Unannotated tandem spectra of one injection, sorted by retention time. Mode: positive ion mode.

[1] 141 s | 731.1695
STRONG: [377.0859]
MEDIUM: [163.0395, 378.0851]
WEAK: [185.0184, 197.0452, 215.0521, 359.0646, 379.0864]

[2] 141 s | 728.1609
STRONG: [163.0385, 377.0844]
MEDIUM: [213.0057, 215.0527, 374.0790, 378.0881, 411.0602]
WEAK: [145.1811, 164.0434, 171.9751, 281.9683, 359.0701, 398.6829, 402.1718, 408.0123, 422.9984, 439.8477, 502.4554]

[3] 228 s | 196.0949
STRONG: [164.0691, 166.0488]
MEDIUM: [104.0545, 138.0536, 139.0574, 151.0611, 165.0740, 166.0867, 196.0974]
WEAK: [107.0727, 122.0272, 131.9980, 135.0406, 135.0591, 136.0392, 150.0584, 156.9614, 174.9923]

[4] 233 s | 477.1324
STRONG: [477.1348]
MEDIUM: [153.0519, 163.0399, 347.0746, 453.8958]
WEAK: [107.0522, 117.0336, 167.0388, 167.8527, 178.0864, 189.0140, 200.1741, 263.1207, 281.9951, 337.9187, 348.0612, 369.9819, 371.1428]

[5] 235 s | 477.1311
STRONG: [477.1367]
MEDIUM: [163.0374, 297.0953, 347.0747, 381.0466]
WEAK: [109.9025, 126.0638, 135.0422, 153.0541, 167.0310, 184.0317, 203.0283, 263.9769, 291.8696, 316.0966, 324.1551, 348.0866, 386.3295]

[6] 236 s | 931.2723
STRONG: [477.1364, 478.1436]
MEDIUM: [347.0743]
WEAK: [136.9905, 145.0229, 163.0363, 297.1020, 326.2836, 338.0358, 384.9069, 479.1930, 518.6221, 599.9996, 629.6174, 702.0981, 707.4929, 741.4058, 749.1703]

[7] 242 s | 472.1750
STRONG: [163.0392]
MEDIUM: [135.0443, 145.0265, 164.0445, 323.0468, 331.2165, 363.0272, 381.0609]
WEAK: [111.0111, 124.9956, 136.0509, 256.1200, 265.0385, 276.1003, 321.0235, 331.0733, 339.8165, 341.0577]

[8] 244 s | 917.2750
STRONG: [263.1150, 317.0864, 463.1529, 789.9797]
MEDIUM: [205.0529, 257.1276, 264.1225, 321.9378, 368.9872, 419.1660, 446.9515, 454.9291, 477.1525, 503.9557, 539.6723, 565.9598, 677.9649, 790.0923]

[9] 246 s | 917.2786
STRONG: [250.9057, 263.1175, 355.1039, 460.9833, 463.1528, 464.1640, 477.1340, 677.9807, 789.9914]
MEDIUM: [173.0259, 225.9695, 236.9545, 247.9294, 387.1367, 466.1470, 467.1230, 527.3291, 563.9567]

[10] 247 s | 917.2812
STRONG: [317.0843, 321.9439, 463.1444, 677.9679, 789.9924]
MEDIUM: [163.0372, 263.1149, 285.1064, 299.0775, 453.9511, 463.1844, 464.1461, 467.1097, 477.1281, 545.9443, 556.3748, 565.9476, 657.9608]

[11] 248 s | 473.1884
STRONG: [163.0385]
MEDIUM: [117.0360, 135.0472, 145.0267, 145.8485, 164.0408, 200.9809, 218.9991, 237.0029, 246.1083, 247.1252, 265.0731, 291.1252, 373.1353, 381.0500, 382.0438, 405.1520, 441.1529]

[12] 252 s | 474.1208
STRONG: [163.0387, 347.0739]
MEDIUM: [136.9950, 164.0431, 167.0366, 174.9133, 200.9886, 273.0266, 277.1694, 290.1242, 294.1417, 303.0421, 307.0730, 310.9371, 325.0943, 326.0907, 383.9583, 402.2674]

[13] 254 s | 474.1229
STRONG: [163.0376, 164.0407]
MEDIUM: [166.0627, 167.0285, 170.9977, 225.9905, 235.1045, 273.0267, 297.0927, 307.0760, 325.0927, 329.0736, 347.0744, 353.1344, 363.1408, 381.1440, 393.0834, 441.1729]

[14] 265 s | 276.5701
STRONG: [117.0334, 163.0424, 264.0895]
MEDIUM: [99.0447, 110.0046, 121.1076, 124.9910, 139.0066, 158.8358, 158.9763, 164.0706, 165.1533, 169.1106, 170.9975, 173.0912, 190.0907, 220.0974, 247.0805]

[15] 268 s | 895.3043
STRONG: [441.1652]
MEDIUM: [363.1342, 391.1230, 395.1587, 409.1429, 442.1703]
WEAK: [169.0866, 227.0858, 287.1286, 345.1204, 346.1123, 364.1369, 373.1210, 377.1461, 378.1546, 410.1403, 423.1581, 477.1331]

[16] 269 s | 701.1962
STRONG: [163.0376, 474.1257]
MEDIUM: [152.9906, 164.0406, 307.0885, 325.0861, 331.0751, 345.0316, 363.0349, 381.0466, 391.1349, 409.1349, 477.1336, 478.1519, 493.1009, 511.1137, 532.6576, 571.1974]

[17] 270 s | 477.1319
STRONG: [477.1351]
MEDIUM: [347.0758]
WEAK: [135.0443, 153.0496, 154.0611, 163.0411, 164.0706, 165.0459, 167.0360, 207.0321, 224.0377, 226.0471, 275.1385, 277.0334, 297.0898, 311.0808, 321.0732, 419.1954]

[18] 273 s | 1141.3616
STRONG: [377.1135, 391.1287, 409.1393, 571.1901, 572.1932]
MEDIUM: [339.0970, 359.1062, 410.1351, 411.1395, 573.1835, 593.1688]
WEAK: [151.0412, 363.1297, 378.1076, 392.1407, 553.1883, 554.1797, 574.1917]

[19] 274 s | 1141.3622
STRONG: [391.1272, 409.1371, 571.1900]
MEDIUM: [359.0975, 360.1026, 377.1131, 378.1204, 392.1334, 410.1396, 553.1636, 572.1968, 593.1796, 594.1813]
WEAK: [285.0648, 361.0762, 393.1299, 411.1462, 615.1659]

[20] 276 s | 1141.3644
STRONG: [377.1131, 391.1273, 409.1396, 571.1896]
MEDIUM: [307.0745, 321.0804, 340.1000, 359.1043, 361.0821, 378.1148, 392.1305, 410.1369, 572.1973, 573.1982, 593.1680, 594.1842]
WEAK: [339.0951, 431.1275]

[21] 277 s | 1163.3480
STRONG: [361.0772, 593.1740]
MEDIUM: [173.0217, 362.0845, 377.1157, 391.1274, 399.0953, 409.1379, 431.1237, 571.1897, 572.1949, 594.1784]
WEAK: [285.0662, 329.0526, 411.1498, 447.0876, 573.1848, 595.1689]

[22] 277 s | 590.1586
STRONG: [173.0215, 329.0518, 333.0521, 361.0781, 409.1377, 431.1227]
MEDIUM: [165.0546, 285.0623, 299.0787, 359.0985, 363.0641, 377.0467, 377.1125, 391.1316, 399.0909, 410.1429, 447.0841, 571.1829]

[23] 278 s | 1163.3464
STRONG: [593.1713, 594.1746]
MEDIUM: [173.0199, 361.0784, 391.1241, 399.0977, 409.1364, 431.1188, 571.1923]
WEAK: [329.0577, 362.0814, 369.1316, 377.1085, 410.1474, 432.1240, 447.0796, 572.1948, 595.1795]

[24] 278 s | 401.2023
STRONG: [144.0814]
MEDIUM: [96.0431, 139.0383, 143.0865, 145.0826, 167.0823, 168.0849, 170.0971, 199.0850, 210.0893, 222.1111, 222.1319, 223.1196, 267.1525, 296.1315, 307.1421, 319.1288, 383.1862]

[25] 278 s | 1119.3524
STRONG: [409.1377, 571.1900]
MEDIUM: [359.1044, 377.1113, 391.1274, 392.1319, 410.1436, 572.1959, 573.1989]
WEAK: [165.0517, 321.0805, 339.0991, 363.1340, 378.1152, 411.1453, 539.1667]

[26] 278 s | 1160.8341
STRONG: [593.1758, 594.1787]
MEDIUM: [361.0779, 377.1161, 409.1369, 571.1882, 572.1968]
WEAK: [329.0555, 362.0818, 410.1396, 431.1163, 447.0828, 461.0999, 545.1114, 595.1804, 596.1716, 609.1418, 915.2506]

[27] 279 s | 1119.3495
STRONG: [377.1125, 391.1273, 409.1389, 571.1887]
MEDIUM: [321.0898, 359.1017, 378.1161, 392.1320, 410.1411, 572.1945, 573.2055]
WEAK: [227.0819, 339.0976, 360.0999, 373.1141, 411.1469, 423.0141, 553.1787]

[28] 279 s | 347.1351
STRONG: [347.1371]
MEDIUM: [165.0524, 182.0860, 206.0869, 232.1008, 245.1073, 259.1259, 269.1058, 270.1047, 271.1213, 273.1025, 274.1024, 287.1190, 288.1175, 289.0606, 297.1000, 315.1143, 329.1278]

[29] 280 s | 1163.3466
STRONG: [593.1734]
MEDIUM: [282.0414, 347.1416, 361.0826, 362.0834, 391.1176, 407.1156, 409.0737, 409.1410, 431.1218, 571.1832, 572.1922, 594.1752, 615.1440, 980.3693]
WEAK: [263.1205, 335.0704, 596.1847]

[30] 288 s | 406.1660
STRONG: [391.1263]
MEDIUM: [237.1235, 289.0616, 289.0977, 313.0959, 359.1019, 363.1372, 381.1445]
WEAK: [151.0343, 165.0554, 182.0785, 226.0720, 236.1172, 285.1021, 331.1052, 333.1165, 341.0886, 373.1240]

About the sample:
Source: Psychotria acuminata
Mass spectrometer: impact
Preparation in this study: Plant extracts analysed at 10x, 20x or 100x dilution by LC-MS/MS on a Bruker impact QTOF.
Material: plant extract
Dose: 100x dilution
Study: Psychotria Plant Extracts
Keywords: Psychotria, Plant
